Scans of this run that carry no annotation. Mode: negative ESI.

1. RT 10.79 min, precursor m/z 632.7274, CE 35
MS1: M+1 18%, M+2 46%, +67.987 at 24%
315.745:100 548.769:67 394.686:66 460.466:60 377.018:52 587.829:43 386.395:43 551.989:37 523.746:35 616.784:34 368.371:34 613.287:33 581.378:33 613.076:33

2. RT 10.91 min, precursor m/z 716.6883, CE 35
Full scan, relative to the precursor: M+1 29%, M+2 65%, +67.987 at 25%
548.768:100 315.731:44 464.804:37 548.699:34 526.200:27 468.919:27 367.264:22 599.803:22 454.387:21 426.817:19 581.575:18 471.942:18 256.989:18 632.874:18

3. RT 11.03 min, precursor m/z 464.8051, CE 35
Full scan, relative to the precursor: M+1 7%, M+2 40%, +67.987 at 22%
380.774:100 380.843:23 296.883:11 378.777:8 315.729:4 460.433:3 263.102:2 235.120:2

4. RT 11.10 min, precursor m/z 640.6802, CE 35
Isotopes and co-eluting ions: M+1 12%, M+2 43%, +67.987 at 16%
556.652:100 556.721:83 315.733:69 555.923:35 465.462:33 613.459:28 222.044:24 314.193:22 332.949:21 285.759:20 314.102:19 555.311:19 222.023:18 480.264:18

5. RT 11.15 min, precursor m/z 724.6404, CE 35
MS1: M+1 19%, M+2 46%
640.682:100 556.719:61 640.961:59 472.758:13 678.916:8 554.727:3

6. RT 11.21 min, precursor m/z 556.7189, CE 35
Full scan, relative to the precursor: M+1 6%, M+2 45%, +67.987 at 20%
472.758:100 394.655:17 282.019:11 536.441:9 441.773:8 480.169:8 495.484:8 552.192:8 422.021:8 495.530:7 254.854:7 191.005:7 495.386:7 536.269:7

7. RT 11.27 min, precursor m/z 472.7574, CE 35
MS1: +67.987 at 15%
388.795:100 315.726:5 388.825:3 386.813:3 276.231:2 277.069:2

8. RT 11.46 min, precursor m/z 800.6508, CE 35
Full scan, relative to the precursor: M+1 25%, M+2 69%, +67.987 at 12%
315.734:100 425.020:72 764.590:60 490.506:55 390.726:52 731.904:50 719.290:45 635.689:42 680.418:42 508.846:37 732.233:37 690.879:36 501.754:36 553.867:35

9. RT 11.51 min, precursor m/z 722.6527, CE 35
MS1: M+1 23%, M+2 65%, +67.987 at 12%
676.654:100 480.461:38 638.691:29 315.738:23 334.852:18 650.046:18 539.090:16 321.805:16 676.236:13 383.753:12 506.915:12 208.127:12 421.513:12 427.774:12

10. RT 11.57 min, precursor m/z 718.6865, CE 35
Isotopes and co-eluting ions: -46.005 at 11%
550.768:100 578.982:54 581.576:48 190.880:34 500.007:32 360.977:28 545.053:25 486.122:24 455.421:23 478.816:22 514.511:22 380.963:21 190.895:21 613.624:21

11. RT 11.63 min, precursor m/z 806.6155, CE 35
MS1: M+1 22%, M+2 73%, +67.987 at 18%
315.731:100 364.367:41 321.783:40 535.145:39 677.048:38 251.152:38 676.493:37 685.748:35 456.949:32 551.975:31 422.361:31 552.700:31 454.197:31 441.928:30

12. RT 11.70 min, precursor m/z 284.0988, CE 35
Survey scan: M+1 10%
182.093:100 258.252:41 232.141:39 139.913:30 126.134:27 71.007:27 85.099:26 69.940:26 212.085:24 126.136:23 253.042:23 84.905:22 79.897:21 155.022:20

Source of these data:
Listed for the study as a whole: Petroselinum crispum, blank sample
Mass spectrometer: LTQ-FT (Thermo Fisher Scientific)
Run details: organism: Petroselinum crispum; tissue: shoot; treatment: greenhouse grown, 34S labeled
Study: LC-MS analysis of parsley
